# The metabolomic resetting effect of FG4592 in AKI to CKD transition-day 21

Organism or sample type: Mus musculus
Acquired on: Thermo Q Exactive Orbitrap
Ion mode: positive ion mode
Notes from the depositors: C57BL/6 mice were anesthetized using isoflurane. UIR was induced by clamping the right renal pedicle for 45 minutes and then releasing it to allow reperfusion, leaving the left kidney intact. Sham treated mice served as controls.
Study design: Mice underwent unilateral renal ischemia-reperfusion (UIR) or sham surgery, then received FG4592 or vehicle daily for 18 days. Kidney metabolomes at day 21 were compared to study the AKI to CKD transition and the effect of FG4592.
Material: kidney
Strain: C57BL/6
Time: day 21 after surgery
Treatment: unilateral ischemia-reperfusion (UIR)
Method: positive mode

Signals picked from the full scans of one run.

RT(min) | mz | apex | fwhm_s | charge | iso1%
12.89 | 132.0 | 6.5e5 | 6 | - | -
12.89 | 150.1 | 6.0e5 | 16 | - | -
12.89 | 296.1 | 5.8e5 | 17 | - | -
12.89 | 141.1 | 5.7e5 | 19 | - | -
12.89 | 324.3 | 4.8e5 | 4 | - | -
12.89 | 284.3 | 4.3e5 | 14 | - | -
12.89 | 814.7 | 4.2e5 | 9 | - | -
12.89 | 508.4 | 3.5e5 | 15 | - | -
12.89 | 384.3 | 3.1e5 | 18 | - | -
12.89 | 133.0 | 3.0e5 | 7 | - | -
12.89 | 161.0 | 3.0e5 | 49 | - | -
12.89 | 318.7 | 2.8e5 | 14 | - | -
12.89 | 160.1 | 2.2e5 | 13 | - | -
12.91 | 255.2 | 9.1e5 | 7 | - | -
12.91 | 123.1 | 9.0e5 | 37 | - | -
12.91 | 167.0 | 4.4e5 | 45 | - | -
12.91 | 306.2 | 4.3e5 | 15 | - | -
12.91 | 194.1 | 2.4e5 | 35 | - | -
12.94 | 412.3 | 4.3e6 | 6 | - | -
12.94 | 225.2 | 4.3e6 | 6 | 1 | 14
12.94 | 258.3 | 3.7e6 | 6 | - | -
12.94 | 434.4 | 3.5e6 | 6 | - | -
12.94 | 360.3 | 1.0e6 | 4 | - | -
12.94 | 120.1 | 9.9e5 | 10 | - | -
12.94 | 228.3 | 5.3e5 | 7 | - | -
12.94 | 346.3 | 4.4e5 | 7 | - | -
12.94 | 174.1 | 3.1e5 | 34 | - | -
12.94 | 179.1 | 2.2e5 | 10 | - | -
12.96 | 155.0 | 2.7e6 | 8 | - | -
12.96 | 351.2 | 2.4e6 | 9 | 1 | 18
12.96 | 156.1 | 1.8e6 | 7 | 1 | 7
12.96 | 302.3 | 1.6e6 | 8 | 1 | 27
12.96 | 262.3 | 9.3e5 | 6 | 1 | 20
12.96 | 401.4 | 5.2e5 | 6 | - | -
12.96 | 316.3 | 4.9e5 | 6 | - | -
12.96 | 466.2 | 3.1e5 | 12 | - | -
12.96 | 339.3 | 2.8e5 | 44 | - | -
12.96 | 167.1 | 2.0e5 | 33 | - | -
12.99 | 181.0 | 2.7e6 | 8 | - | -
12.99 | 302.3 | 2.4e6 | 12 | 1 | 17
12.99 | 224.0 | 2.0e6 | 6 | - | -
12.99 | 402.3 | 8.8e5 | 10 | - | -
12.99 | 336.3 | 8.7e5 | 10 | 1 | 22
12.99 | 151.1 | 6.6e5 | 15 | - | -
12.99 | 219.1 | 6.2e5 | 9 | - | -
12.99 | 319.2 | 4.5e5 | 5 | - | -
12.99 | 143.0 | 4.5e5 | 8 | - | -
12.99 | 219.2 | 4.4e5 | 5 | - | -
12.99 | 140.1 | 3.5e5 | 14 | - | -
12.99 | 98.1 | 3.2e5 | 10 | - | -
12.99 | 377.2 | 3.1e5 | 8 | - | -
12.99 | 153.0 | 3.0e5 | 18 | - | -
12.99 | 142.1 | 2.0e5 | 87 | - | -
13.01 | 155.0 | 3.1e6 | 6 | - | -
13.01 | 132.1 | 2.2e6 | 5 | - | -
13.01 | 102.1 | 2.0e6 | 18 | - | -
13.01 | 183.0 | 1.2e6 | 28 | - | -
13.01 | 114.1 | 1.1e6 | 8 | 1 | 12
13.01 | 90.5 | 9.7e5 | 28 | - | -
13.01 | 228.2 | 8.5e5 | 26 | - | -
13.01 | 584.3 | 4.5e5 | 70 | - | -
13.01 | 92.7 | 4.0e5 | 9 | - | -
13.01 | 168.0 | 3.6e5 | 10 | - | -
13.01 | 121.1 | 3.2e5 | 9 | - | -
13.01 | 125.1 | 2.5e5 | 17 | - | -
13.01 | 100.5 | 2.1e5 | 36 | - | -
13.04 | 137.0 | 1.7e6 | 7 | - | -
13.04 | 527.3 | 1.2e6 | 18 | - | -
13.04 | 200.0 | 5.1e5 | 29 | - | -
13.04 | 110.5 | 5.0e5 | 27 | - | -
13.04 | 478.3 | 5.0e5 | 12 | - | -
13.04 | 555.3 | 4.8e5 | 21 | - | -
13.04 | 623.3 | 4.7e5 | 20 | - | -
13.04 | 158.1 | 4.6e5 | 76 | - | -
13.04 | 241.1 | 3.6e5 | 6 | - | -
13.04 | 787.7 | 3.4e5 | 20 | 1 | 56
13.04 | 114.0 | 3.1e5 | 47 | - | -
13.04 | 237.2 | 3.0e5 | 26 | - | -
13.04 | 509.3 | 2.9e5 | 15 | - | -
13.04 | 147.1 | 2.4e5 | 4 | - | -
13.04 | 135.1 | 2.2e5 | 10 | - | -
13.04 | 183.1 | 2.1e5 | 8 | - | -
13.06 | 360.3 | 3.3e6 | 6 | - | -
13.06 | 300.3 | 1.5e6 | 14 | - | -
13.06 | 339.2 | 1.2e6 | 15 | - | -
13.06 | 262.3 | 1.1e6 | 4 | - | -
13.06 | 114.1 | 1.0e6 | 14 | 1 | 13
13.06 | 88.1 | 7.9e5 | 42 | - | -
13.06 | 314.3 | 5.6e5 | 6 | - | -
13.06 | 116.0 | 5.0e5 | 63 | - | -
13.06 | 573.3 | 4.4e5 | 19 | 1 | 35
13.06 | 126.1 | 4.0e5 | 9 | - | -
13.06 | 265.1 | 2.0e5 | 9 | - | -
13.09 | 301.3 | 2.0e6 | 6 | - | -
13.09 | 319.3 | 6.0e5 | 9 | - | -
13.09 | 393.1 | 4.7e5 | 11 | - | -
13.09 | 228.3 | 4.6e5 | 6 | - | -
13.09 | 398.3 | 3.9e5 | 4 | - | -
13.09 | 187.1 | 3.3e5 | 15 | - | -
13.09 | 312.3 | 2.8e5 | 14 | - | -
13.09 | 125.1 | 2.3e5 | 14 | - | -
13.09 | 140.1 | 2.2e5 | 9 | - | -
13.09 | 157.1 | 2.2e5 | 18 | - | -
13.09 | 116.5 | 2.2e5 | 50 | - | -
13.11 | 155.0 | 3.0e6 | 14 | - | -
13.11 | 416.3 | 1.4e6 | 6 | - | -
13.11 | 120.1 | 9.1e5 | 23 | - | -
13.11 | 417.3 | 8.7e5 | 6 | - | -
13.11 | 814.7 | 6.7e5 | 14 | - | -
13.11 | 570.3 | 3.9e5 | 12 | - | -
13.11 | 143.0 | 3.8e5 | 20 | - | -
13.11 | 324.3 | 3.6e5 | 12 | - | -
13.11 | 139.1 | 2.0e5 | 39 | - | -
13.14 | 313.2 | 3.2e6 | 6 | 1 | 18
13.14 | 280.2 | 2.9e6 | 23 | - | -
13.14 | 316.3 | 2.3e6 | 15 | - | -
13.14 | 166.1 | 1.5e6 | 6 | 1 | 6
13.14 | 277.2 | 6.3e5 | 5 | - | -
13.14 | 132.0 | 6.1e5 | 6 | - | -
13.14 | 128.1 | 5.2e5 | 21 | - | -
13.14 | 784.6 | 4.4e5 | 36 | - | -
13.14 | 182.0 | 4.0e5 | 45 | - | -
13.14 | 341.3 | 4.0e5 | 14 | - | -
13.14 | 242.2 | 3.2e5 | 8 | - | -
13.14 | 140.1 | 3.1e5 | 6 | - | -
13.14 | 528.3 | 2.7e5 | 26 | - | -
13.14 | 130.2 | 2.5e5 | 24 | - | -
13.14 | 137.1 | 2.2e5 | 21 | - | -
13.14 | 173.1 | 2.0e5 | 14 | - | -
13.16 | 526.3 | 4.3e6 | 45 | - | -
13.16 | 156.1 | 2.5e6 | 15 | - | -
13.16 | 171.1 | 1.6e6 | 26 | - | -
13.16 | 639.6 | 1.4e6 | 11 | 1 | 48
13.16 | 104.1 | 1.2e6 | 15 | - | -
13.16 | 84.1 | 1.1e6 | 73 | - | -
13.16 | 338.3 | 9.0e5 | 6 | - | -
13.16 | 372.3 | 5.8e5 | 12 | - | -
13.16 | 131.1 | 5.7e5 | 43 | - | -
13.16 | 146.1 | 5.2e5 | 22 | - | -
13.16 | 412.3 | 5.2e5 | 6 | - | -
13.16 | 524.3 | 3.6e5 | 26 | - | -
13.16 | 512.4 | 3.0e5 | 14 | - | -
13.16 | 224.1 | 2.3e5 | 18 | - | -
13.19 | 362.8 | 3.9e6 | 8 | - | -
13.19 | 132.5 | 2.7e6 | 80 | 1 | 18
13.19 | 288.3 | 2.3e6 | 26 | - | -
13.19 | 242.3 | 2.1e6 | 8 | 1 | 18
13.19 | 274.3 | 1.0e6 | 32 | - | -
13.19 | 226.0 | 9.3e5 | 15 | - | -
13.19 | 382.3 | 9.3e5 | 9 | - | -
13.19 | 172.2 | 7.6e5 | 8 | - | -
13.19 | 91.5 | 6.7e5 | 41 | - | -
13.19 | 150.1 | 6.3e5 | 45 | - | -
13.19 | 295.2 | 5.6e5 | 32 | - | -
13.19 | 125.5 | 4.3e5 | 30 | - | -
13.19 | 525.4 | 3.6e5 | 14 | - | -
13.19 | 520.3 | 3.0e5 | 9 | - | -
13.19 | 167.0 | 2.8e5 | 8 | - | -
13.19 | 183.1 | 2.5e5 | 18 | - | -
13.19 | 164.1 | 2.1e5 | 5 | - | -
13.21 | 332.3 | 3.1e6 | 8 | 1 | 22
13.21 | 304.3 | 1.2e6 | 8 | - | -
13.21 | 130.5 | 1.2e6 | 50 | - | -
13.21 | 302.3 | 1.1e6 | 14 | 1 | 21
13.21 | 723.6 | 1.0e6 | 6 | - | -
13.21 | 546.3 | 8.7e5 | 12 | 1 | 31
13.21 | 88.1 | 7.8e5 | 20 | - | -
13.21 | 121.0 | 5.6e5 | 79 | - | -
13.21 | 126.1 | 5.0e5 | 17 | - | -
13.21 | 404.4 | 4.4e5 | 6 | - | -
13.21 | 141.0 | 2.8e5 | 12 | - | -
13.21 | 508.4 | 2.5e5 | 27 | - | -
13.21 | 98.1 | 2.5e5 | 18 | - | -
13.21 | 152.1 | 2.4e5 | 29 | - | -
13.24 | 157.0 | 4.0e6 | 69 | - | -
13.24 | 256.3 | 3.4e6 | 6 | - | -
13.24 | 330.2 | 2.2e6 | 4 | 1 | 21
13.24 | 159.0 | 1.5e6 | 38 | - | -
13.24 | 183.0 | 1.3e6 | 14 | - | -
13.24 | 90.5 | 1.2e6 | 27 | - | -
13.24 | 198.0 | 1.0e6 | 77 | - | -
13.24 | 336.3 | 8.6e5 | 14 | 1 | 24
13.24 | 187.0 | 7.4e5 | 73 | - | -
13.24 | 398.4 | 6.2e5 | 5 | 1 | 38
13.24 | 151.1 | 5.4e5 | 18 | - | -
13.24 | 141.1 | 4.6e5 | 8 | - | -
13.24 | 107.1 | 4.1e5 | 50 | - | -
13.24 | 228.0 | 3.6e5 | 62 | - | -
13.24 | 237.0 | 3.4e5 | 36 | - | -
13.24 | 144.0 | 3.2e5 | 51 | - | -
13.24 | 182.0 | 2.4e5 | 29 | - | -
13.26 | 437.2 | 3.1e6 | 5 | 1 | 26
13.26 | 415.2 | 3.1e6 | 5 | - | -
13.26 | 155.0 | 2.6e6 | 20 | - | -
13.26 | 166.0 | 2.2e6 | 48 | - | -
13.26 | 172.2 | 1.5e6 | 6 | - | -
13.26 | 442.4 | 9.6e5 | 6 | - | -
13.26 | 296.3 | 7.5e5 | 6 | - | -
13.26 | 297.2 | 6.2e5 | 17 | - | -
13.26 | 340.3 | 6.2e5 | 5 | - | -
13.26 | 787.7 | 5.1e5 | 11 | 1 | 54
13.26 | 140.1 | 4.3e5 | 8 | - | -
13.26 | 344.3 | 3.8e5 | 11 | - | -
13.26 | 254.2 | 2.9e5 | 9 | - | -
13.26 | 209.1 | 2.7e5 | 11 | - | -
13.26 | 206.1 | 2.3e5 | 8 | - | -
13.29 | 354.3 | 4.0e6 | 8 | 1 | 21
13.29 | 526.3 | 2.5e6 | 9 | - | -
13.29 | 132.1 | 2.3e6 | 14 | 1 | 7
13.29 | 661.4 | 1.1e6 | 8 | - | -
13.29 | 341.2 | 7.3e5 | 5 | - | -
13.29 | 223.1 | 5.9e5 | 34 | - | -
13.29 | 374.4 | 4.9e5 | 11 | - | -
13.29 | 193.0 | 4.8e5 | 54 | - | -
13.29 | 177.1 | 4.2e5 | 9 | - | -
13.29 | 310.3 | 3.6e5 | 6 | - | -
13.29 | 341.3 | 3.2e5 | 43 | - | -
13.29 | 287.3 | 2.7e5 | 8 | - | -
13.29 | 98.1 | 2.6e5 | 46 | - | -
13.29 | 133.0 | 2.4e5 | 14 | - | -
13.31 | 398.4 | 1.7e6 | 6 | 1 | 14
13.31 | 137.0 | 1.5e6 | 36 | - | -
13.31 | 314.3 | 1.5e6 | 8 | - | -
13.31 | 358.3 | 8.6e5 | 6 | - | -
13.31 | 128.1 | 7.9e5 | 39 | - | -
13.31 | 392.3 | 4.7e5 | 9 | 1 | 26
13.31 | 219.2 | 4.3e5 | 8 | - | -
13.31 | 442.4 | 3.2e5 | 9 | - | -
13.34 | 111.5 | 1.6e6 | 80 | - | -
13.34 | 207.0 | 1.5e6 | 77 | - | -
13.34 | 166.1 | 1.4e6 | 6 | 1 | 21
13.34 | 338.3 | 1.2e6 | 6 | - | -
13.34 | 109.5 | 5.2e5 | 52 | - | -
13.34 | 108.0 | 5.1e5 | 42 | - | -
13.34 | 386.3 | 4.9e5 | 8 | - | -
13.34 | 523.4 | 4.6e5 | 6 | - | -
13.34 | 146.1 | 4.2e5 | 17 | - | -
13.34 | 183.1 | 2.8e5 | 42 | - | -
13.34 | 708.5 | 2.7e5 | 17 | - | -
13.34 | 152.0 | 2.4e5 | 21 | - | -
13.34 | 224.1 | 2.3e5 | 44 | - | -
13.34 | 219.2 | 2.1e5 | 21 | - | -
13.37 | 185.0 | 1.9e6 | 77 | 1 | 14
13.37 | 327.0 | 1.5e6 | 5 | - | -
13.37 | 196.0 | 1.2e6 | 44 | - | -
13.37 | 358.3 | 9.4e5 | 6 | - | -
13.37 | 193.1 | 8.3e5 | 19 | - | -
13.37 | 814.7 | 8.2e5 | 15 | - | -
13.37 | 99.5 | 5.9e5 | 51 | - | -
13.37 | 784.6 | 5.9e5 | 15 | - | -
13.37 | 430.4 | 5.1e5 | 9 | - | -
13.37 | 151.1 | 4.7e5 | 9 | - | -
13.37 | 348.3 | 3.9e5 | 8 | - | -
13.37 | 154.0 | 2.5e5 | 40 | - | -
13.37 | 99.0 | 2.4e5 | 11 | - | -
13.37 | 548.3 | 2.1e5 | 22 | - | -
13.39 | 181.0 | 3.5e6 | 46 | - | -
13.39 | 116.1 | 2.4e6 | 18 | - | -
13.39 | 102.1 | 2.0e6 | 41 | - | -
13.39 | 358.3 | 1.9e6 | 9 | 1 | 23
13.39 | 472.3 | 1.4e6 | 6 | - | -
13.39 | 120.0 | 1.2e6 | 79 | - | -
13.39 | 335.2 | 1.2e6 | 15 | - | -
13.39 | 506.4 | 5.6e5 | 10 | - | -
13.39 | 354.9 | 3.4e5 | 38 | - | -
13.39 | 185.0 | 2.5e5 | 27 | - | -
13.42 | 440.4 | 3.8e6 | 6 | 1 | 29
13.42 | 462.4 | 3.3e6 | 4 | - | -
13.42 | 424.3 | 2.1e6 | 12 | - | -
13.42 | 484.4 | 1.5e6 | 4 | - | -
13.42 | 104.1 | 1.3e6 | 38 | - | -
13.42 | 397.3 | 1.3e6 | 7 | - | -
13.42 | 226.0 | 7.9e5 | 13 | - | -
13.42 | 112.5 | 7.5e5 | 32 | - | -
13.42 | 328.3 | 6.8e5 | 10 | - | -
13.42 | 420.4 | 6.3e5 | 8 | - | -
13.42 | 342.3 | 5.6e5 | 8 | - | -
13.42 | 318.3 | 4.8e5 | 36 | - | -
13.42 | 146.1 | 3.1e5 | 32 | - | -
13.42 | 133.0 | 3.1e5 | 12 | - | -
13.42 | 271.2 | 2.7e5 | 9 | - | -
13.42 | 160.1 | 2.6e5 | 21 | - | -
13.42 | 100.1 | 2.1e5 | 33 | - | -
13.44 | 179.1 | 3.0e6 | 4 | - | -
13.44 | 502.3 | 2.7e6 | 9 | 1 | 32
13.44 | 286.3 | 1.8e6 | 7 | 1 | 20
13.44 | 344.3 | 1.0e6 | 13 | 1 | 24
13.44 | 317.2 | 7.7e5 | 12 | - | -
13.44 | 317.2 | 7.6e5 | 12 | - | -
13.44 | 787.7 | 6.3e5 | 10 | - | -
13.44 | 714.5 | 5.2e5 | 39 | - | -
13.44 | 141.0 | 3.3e5 | 49 | - | -
13.44 | 301.1 | 2.8e5 | 21 | - | -
13.44 | 122.1 | 2.6e5 | 50 | - | -
13.47 | 190.0 | 2.8e6 | 42 | - | -
13.47 | 358.3 | 2.2e6 | 9 | 1 | 20
13.47 | 183.0 | 1.5e6 | 44 | - | -
13.47 | 120.1 | 1.0e6 | 38 | - | -
13.47 | 298.3 | 5.6e5 | 18 | - | -
13.47 | 290.3 | 5.5e5 | 15 | - | -
13.47 | 338.3 | 4.9e5 | 10 | - | -
13.47 | 317.3 | 4.0e5 | 26 | - | -
13.47 | 252.1 | 4.0e5 | 9 | - | -
13.47 | 454.8 | 3.1e5 | 6 | - | -
13.47 | 335.2 | 2.5e5 | 27 | - | -
13.49 | 387.2 | 4.1e6 | 4 | 1 | 23
13.49 | 142.0 | 2.4e6 | 59 | - | -
13.49 | 450.2 | 8.7e5 | 6 | - | -
13.49 | 123.1 | 7.1e5 | 21 | - | -
13.49 | 209.2 | 5.2e5 | 6 | - | -
13.49 | 240.2 | 4.6e5 | 7 | - | -
13.49 | 221.2 | 3.8e5 | 9 | - | -
13.49 | 392.3 | 2.4e5 | 49 | - | -
13.49 | 277.2 | 2.2e5 | 35 | - | -
13.49 | 672.5 | 2.1e5 | 32 | - | -
13.51 | 140.1 | 1.4e6 | 15 | - | -
13.51 | 257.1 | 9.8e5 | 7 | - | -
13.51 | 179.0 | 6.6e5 | 77 | - | -
13.51 | 145.0 | 6.5e5 | 59 | - | -
13.51 | 412.3 | 5.7e5 | 6 | - | -
13.51 | 524.9 | 3.4e5 | 12 | - | -
13.51 | 254.6 | 3.4e5 | 16 | - | -
13.51 | 357.7 | 3.3e5 | 9 | - | -
13.51 | 621.3 | 2.9e5 | 18 | - | -
13.54 | 466.4 | 3.6e6 | 6 | 1 | 31
13.54 | 332.3 | 3.5e6 | 16 | 1 | 16
13.54 | 256.6 | 3.3e6 | 15 | 1 | 13
13.54 | 813.7 | 3.0e6 | 16 | 1 | 54
13.54 | 444.4 | 2.9e6 | 6 | - | -
13.54 | 256.1 | 2.7e6 | 15 | - | -
13.54 | 546.4 | 2.3e6 | 16 | 1 | 28
13.54 | 235.1 | 2.3e6 | 15 | - | -
13.54 | 113.0 | 2.2e6 | 58 | - | -
13.54 | 359.2 | 2.0e6 | 13 | 1 | 39
13.54 | 575.5 | 1.8e6 | 54 | 1 | 41
13.54 | 467.2 | 1.4e6 | 15 | 1 | 12
13.54 | 190.0 | 1.3e6 | 15 | - | -
13.54 | 455.8 | 1.0e6 | 15 | 1 | 33
13.54 | 359.7 | 9.9e5 | 12 | 1 | 31
13.54 | 328.4 | 8.8e5 | 7 | - | -
13.54 | 234.1 | 8.5e5 | 16 | - | -
13.54 | 88.1 | 7.1e5 | 12 | - | -
13.54 | 192.0 | 6.4e5 | 13 | - | -
13.54 | 252.1 | 6.2e5 | 9 | - | -
13.54 | 247.2 | 5.6e5 | 7 | - | -
13.54 | 572.4 | 5.0e5 | 9 | - | -
13.54 | 358.7 | 4.9e5 | 13 | - | -
13.54 | 233.0 | 4.6e5 | 15 | - | -
13.54 | 216.0 | 3.9e5 | 29 | - | -
13.54 | 803.5 | 2.9e5 | 16 | - | -
13.54 | 106.0 | 2.7e5 | 63 | - | -
13.54 | 184.1 | 2.7e5 | 15 | - | -
13.54 | 162.1 | 2.6e5 | 50 | - | -
13.54 | 195.1 | 2.4e5 | 14 | - | -
13.54 | 167.0 | 2.3e5 | 18 | - | -
13.54 | 496.4 | 2.2e5 | 9 | - | -
13.54 | 139.1 | 2.1e5 | 33 | - | -
13.56 | 281.1 | 4.4e6 | 6 | 1 | 8
13.56 | 135.1 | 3.2e6 | 11 | - | -
13.56 | 299.1 | 1.4e6 | 5 | - | -
13.56 | 697.5 | 1.4e6 | 49 | 1 | 40
13.56 | 257.2 | 9.4e5 | 6 | - | -
13.56 | 573.5 | 6.9e5 | 55 | - | -
13.56 | 844.7 | 6.8e5 | 49 | - | -
13.56 | 835.5 | 6.5e5 | 71 | 1 | 55
13.56 | 277.1 | 5.3e5 | 4 | - | -
13.56 | 390.3 | 4.9e5 | 7 | - | -
13.56 | 450.3 | 4.6e5 | 9 | - | -
13.56 | 814.6 | 4.5e5 | 21 | - | -
13.56 | 92.7 | 4.3e5 | 13 | - | -
13.56 | 447.3 | 3.7e5 | 7 | - | -
13.56 | 143.0 | 3.7e5 | 49 | - | -
13.56 | 437.2 | 3.7e5 | 6 | - | -
13.56 | 854.5 | 3.7e5 | 12 | - | -
13.56 | 109.2 | 3.3e5 | 9 | - | -
13.56 | 345.3 | 2.9e5 | 24 | - | -
13.56 | 233.6 | 2.6e5 | 10 | - | -
13.56 | 175.0 | 2.5e5 | 26 | - | -
13.56 | 236.6 | 2.5e5 | 12 | - | -
13.56 | 746.6 | 2.5e5 | 36 | - | -
13.56 | 666.5 | 2.4e5 | 9 | - | -
13.59 | 119.1 | 3.6e6 | 6 | - | -
13.59 | 118.1 | 2.4e6 | 15 | - | -
13.59 | 265.3 | 2.4e6 | 12 | 1 | 19
13.59 | 135.1 | 2.0e6 | 6 | - | -
13.59 | 480.3 | 1.3e6 | 7 | - | -
13.59 | 144.1 | 1.1e6 | 9 | - | -
13.59 | 312.3 | 6.8e5 | 9 | - | -
13.59 | 469.3 | 6.7e5 | 6 | - | -
13.59 | 323.3 | 6.4e5 | 9 | - | -
13.59 | 188.0 | 6.4e5 | 15 | - | -
13.59 | 146.1 | 5.9e5 | 13 | - | -
13.59 | 165.1 | 5.7e5 | 6 | - | -
13.59 | 151.1 | 5.4e5 | 10 | - | -
13.59 | 381.3 | 5.2e5 | 12 | - | -
13.59 | 801.7 | 4.5e5 | 33 | - | -
13.59 | 378.8 | 4.0e5 | 12 | - | -
13.59 | 276.2 | 3.8e5 | 10 | - | -
13.59 | 234.6 | 2.7e5 | 10 | - | -
13.59 | 211.0 | 2.6e5 | 13 | - | -
